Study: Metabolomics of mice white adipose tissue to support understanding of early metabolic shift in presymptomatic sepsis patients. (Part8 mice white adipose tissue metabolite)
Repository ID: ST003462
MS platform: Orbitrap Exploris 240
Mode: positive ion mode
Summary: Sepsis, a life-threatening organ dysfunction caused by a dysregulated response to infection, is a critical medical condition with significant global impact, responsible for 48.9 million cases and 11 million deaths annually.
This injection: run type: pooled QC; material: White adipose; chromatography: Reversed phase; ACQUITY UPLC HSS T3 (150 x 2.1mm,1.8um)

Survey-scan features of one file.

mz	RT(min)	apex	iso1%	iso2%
136.062	12.71	7.3e4	-	-
113.096	12.73	8.2e4	-	-
154.123	12.74	7.4e4	-	-
533.340	12.74	7.2e4	-	-
206.988	12.75	7.6e4	-	-
584.473	12.78	4.0e5	31	-
546.488	12.78	8.9e4	-	-
535.335	12.79	1.1e5	-	-
601.374	12.79	7.5e4	-	-
532.710	12.79	7.5e4	-	-
285.221	12.80	1.3e5	-	-
199.126	12.80	7.5e4	-	-
540.447	12.81	4.4e5	37	-
139.075	12.82	7.8e4	-	-
494.173	12.86	1.0e5	-	-
496.421	12.88	3.9e5	31	-
445.120	12.88	1.2e5	-	-
199.133	12.88	7.4e4	-	-
125.032	12.89	7.6e4	-	-
716.552	12.90	8.5e4	-	-
304.261	12.91	2.9e5	-	-
491.309	12.91	8.9e4	-	-
549.507	12.91	7.8e4	-	-
625.588	12.91	7.7e4	-	-
127.075	12.92	7.6e4	-	-
246.178	12.92	7.2e4	-	-
452.395	12.93	3.0e5	29	-
230.890	12.95	7.7e4	-	-
408.368	12.96	1.6e5	-	-
135.117	12.96	7.4e4	-	-
196.126	12.97	7.3e4	-	-
85.101	12.98	8.3e4	-	-
337.272	12.98	7.4e4	-	-
628.500	13.00	1.9e5	42	-
115.039	13.00	1.3e5	-	-
326.147	13.00	7.7e4	-	-
488.158	13.01	1.0e5	-	-
579.362	13.01	8.5e4	-	-
257.248	13.01	8.0e4	-	-
760.464	13.01	7.6e4	-	-
197.117	13.01	7.5e4	-	-
369.240	13.02	8.9e5	24	-
362.327	13.02	2.8e5	-	-
683.543	13.02	2.1e5	-	-
374.307	13.02	2.1e5	-	-
379.263	13.02	1.1e5	-	-
357.280	13.02	9.5e4	-	-
489.314	13.02	8.2e4	-	-
393.278	13.02	7.5e4	-	-
97.101	13.02	7.3e4	-	-
380.337	13.02	7.3e4	-	-
239.237	13.03	2.5e5	-	-
388.323	13.03	1.1e5	-	-
587.868	13.03	7.9e4	-	-
584.473	13.04	1.9e5	-	-
469.296	13.04	8.6e4	-	-
760.582	13.05	8.5e4	-	-
270.279	13.06	1.5e5	-	-
439.203	13.06	9.0e4	-	-
716.553	13.06	8.6e4	-	-
585.477	13.07	9.0e4	-	-
70.073	13.08	7.4e4	-	-
540.447	13.11	2.3e5	37	-
361.222	13.11	7.6e4	-	-
200.165	13.12	8.1e4	-	-
249.206	13.13	8.4e4	-	-
253.143	13.14	7.7e4	-	-
98.079	13.15	8.7e4	-	-
343.296	13.15	7.4e4	-	-
672.525	13.17	1.5e5	37	-
115.039	13.17	1.3e5	-	-
87.084	13.18	2.1e5	-	-
365.303	13.19	7.4e4	-	-
628.499	13.22	1.8e5	50	-
452.395	13.23	2.2e5	26	-
543.842	13.23	9.2e4	-	-
716.437	13.23	7.5e4	-	-
552.483	13.25	7.6e4	-	-
585.476	13.26	1.1e5	-	-
327.078	13.26	9.6e4	-	-
185.154	13.26	7.4e4	-	-
127.112	13.26	7.2e4	-	-
402.358	13.26	7.2e4	-	-
595.372	13.27	7.3e4	-	-
584.473	13.30	2.3e5	-	-
103.075	13.30	7.7e4	-	-
225.185	13.31	7.6e4	-	-
540.447	13.33	2.7e5	37	-
656.495	13.33	8.5e4	-	-
415.211	13.33	7.8e4	-	-
549.507	13.34	8.5e4	-	-
163.075	13.36	8.7e4	-	-
287.149	13.36	8.1e4	-	-
119.086	13.37	7.4e4	-	-
158.962	13.39	7.9e4	-	-
199.126	13.39	7.7e4	-	-
496.421	13.40	2.9e5	30	-
565.855	13.40	7.5e4	-	-
612.468	13.44	1.0e5	-	-
408.368	13.45	1.1e5	-	-
453.398	13.45	7.3e4	-	-
503.799	13.46	7.5e4	-	-
85.101	13.47	7.8e4	-	-
237.185	13.47	7.5e4	-	-
694.496	13.49	9.2e4	-	-
543.842	13.49	7.6e4	-	-
127.075	13.49	7.5e4	-	-
431.777	13.50	7.3e4	-	-
193.159	13.51	7.6e4	-	-
568.442	13.52	1.1e5	-	-
103.075	13.52	7.5e4	-	-
347.125	13.52	7.5e4	-	-
427.391	13.55	2.2e5	27	-
303.289	13.55	1.4e5	-	-
684.203	13.56	7.7e4	-	-
524.416	13.59	1.2e5	-	-
246.178	13.60	7.6e4	-	-
631.392	13.60	7.4e4	-	-
315.134	13.62	9.2e4	-	-
703.214	13.63	1.1e5	-	-
702.213	13.65	1.2e5	-	-
716.553	13.65	8.7e4	-	-
488.158	13.65	8.2e4	-	-
579.362	13.68	1.0e5	-	-
480.390	13.68	8.7e4	-	-
253.180	13.69	8.5e4	-	-
348.311	13.70	7.2e4	-	-
672.525	13.72	1.3e5	-	-
136.990	13.72	7.9e4	-	-
394.352	13.74	7.7e4	-	-
270.279	13.77	8.8e4	-	-
369.384	13.77	7.6e4	-	-
366.373	13.78	2.5e5	29	-
379.282	13.78	9.0e4	-	-
183.174	13.78	8.5e4	-	-
172.170	13.79	7.3e4	-	-
628.499	13.80	1.8e5	33	-
340.394	13.80	1.3e5	-	-
357.300	13.80	7.9e4	-	-
281.246	13.81	1.4e5	-	-
177.956	13.83	8.2e4	-	-
365.303	13.83	7.2e4	-	-
584.473	13.85	2.6e5	33	-
719.703	13.86	7.2e4	-	-
464.431	13.88	7.6e4	-	-
193.159	13.88	7.3e4	-	-
535.335	13.89	8.5e4	-	-
587.868	13.89	7.8e4	-	-
153.127	13.90	7.7e4	-	-
540.447	13.92	3.2e5	31	-
308.295	13.92	1.4e5	-	-
612.468	13.92	7.9e4	-	-
521.773	13.93	7.3e4	-	-
206.988	13.94	8.3e4	-	-
614.484	13.96	7.8e4	-	-
496.421	13.97	3.2e5	-	-
192.008	14.00	7.9e4	-	-
497.424	14.01	7.8e4	-	-
488.158	14.02	9.2e4	-	-
543.842	14.02	8.5e4	-	-
359.352	14.02	8.1e4	-	-
601.374	14.03	8.5e4	-	-
528.768	14.03	8.1e4	-	-
184.133	14.03	7.3e4	-	-
84.044	14.04	7.6e4	-	-
452.395	14.05	2.8e5	26	-
649.303	14.07	3.5e5	-	-
320.316	14.07	8.1e4	-	-
303.289	14.08	2.9e5	-	-
655.262	14.08	1.9e5	-	-
568.442	14.08	8.4e4	-	-
632.277	14.09	2.6e5	29	-
408.368	14.09	2.4e5	-	-
511.327	14.09	8.5e4	-	-
127.112	14.09	7.8e4	-	-
391.342	14.10	8.7e4	-	-
654.259	14.12	6.0e5	-	-
364.342	14.12	1.8e5	-	-
518.369	14.12	1.1e5	-	-
168.102	14.12	8.0e4	-	-
347.316	14.13	1.4e5	-	-
650.306	14.14	1.1e5	-	-
297.279	14.15	1.8e5	-	-
565.855	14.15	8.1e4	-	-
694.496	14.15	8.1e4	-	-
148.097	14.15	7.6e4	-	-
402.358	14.15	7.2e4	-	-
136.990	14.16	7.7e4	-	-
172.170	14.16	7.3e4	-	-
524.415	14.18	7.8e4	-	-
670.233	14.19	2.4e5	-	-
548.452	14.20	1.8e5	-	-
631.392	14.21	8.0e4	-	-
343.296	14.23	8.5e4	-	-
469.329	14.23	7.6e4	-	-
185.154	14.24	8.5e4	-	-
521.829	14.25	7.9e4	-	-
579.361	14.25	7.7e4	-	-
380.301	14.25	7.5e4	-	-
554.410	14.26	1.1e5	-	-
601.374	14.28	7.9e4	-	-
549.455	14.29	7.8e4	-	-
653.407	14.31	7.4e4	-	-
631.393	14.36	7.4e4	-	-
457.329	14.37	7.8e4	-	-
229.143	14.40	9.5e4	-	-
647.559	14.41	7.5e4	-	-
117.018	14.41	7.4e4	-	-
371.226	14.43	9.2e4	-	-
691.350	14.43	8.3e4	-	-
313.177	14.43	7.2e4	-	-
265.180	14.45	8.4e4	-	-
197.154	14.45	8.0e4	-	-
143.107	14.45	7.6e4	-	-
115.039	14.46	1.4e5	-	-
323.916	14.46	8.9e4	-	-
475.173	14.46	8.4e4	-	-
601.374	14.46	8.1e4	-	-
341.268	14.46	8.0e4	-	-
407.185	14.47	8.3e4	-	-
535.335	14.47	8.3e4	-	-
553.116	14.47	8.0e4	-	-
521.829	14.47	7.8e4	-	-
415.211	14.48	7.8e4	-	-
503.822	14.49	6.0e5	-	-
470.812	14.49	3.0e5	-	-
136.062	14.49	2.8e5	-	-
483.816	14.49	2.4e5	-	-
507.794	14.49	2.3e5	-	-
356.279	14.49	2.0e5	-	-
481.817	14.50	4.1e5	-	-
517.778	14.50	2.7e5	-	-
187.096	14.50	8.3e4	-	-
579.361	14.50	7.6e4	-	-
595.372	14.51	7.3e4	-	-
199.126	14.53	7.9e4	-	-
637.468	14.53	7.3e4	-	-
804.489	14.54	8.5e4	-	-
230.890	14.54	8.1e4	-	-
85.101	14.54	7.9e4	-	-
119.086	14.54	7.3e4	-	-
369.384	14.56	7.7e4	-	-
761.587	14.57	1.2e5	-	-
565.854	14.58	8.3e4	-	-
192.008	14.59	7.3e4	-	-
158.962	14.60	7.8e4	-	-
533.340	14.61	7.7e4	-	-
719.703	14.62	7.4e4	-	-
445.288	14.63	7.3e4	-	-
313.330	14.64	6.6e5	13	-
334.308	14.64	1.1e5	-	-
471.795	14.65	7.7e4	-	-
570.458	14.69	8.4e4	-	-
343.296	14.70	7.4e4	-	-
551.345	14.71	8.1e4	-	-
281.247	14.71	7.4e4	-	-
440.267	14.73	7.3e4	-	-
127.112	14.74	7.5e4	-	-
543.842	14.76	7.9e4	-	-
361.222	14.82	7.6e4	-	-
412.378	14.83	2.7e5	-	-
579.362	14.84	9.3e4	-	-
628.194	14.93	3.5e5	49	-
631.193	14.94	8.0e4	-	-
423.275	14.94	7.5e4	-	-
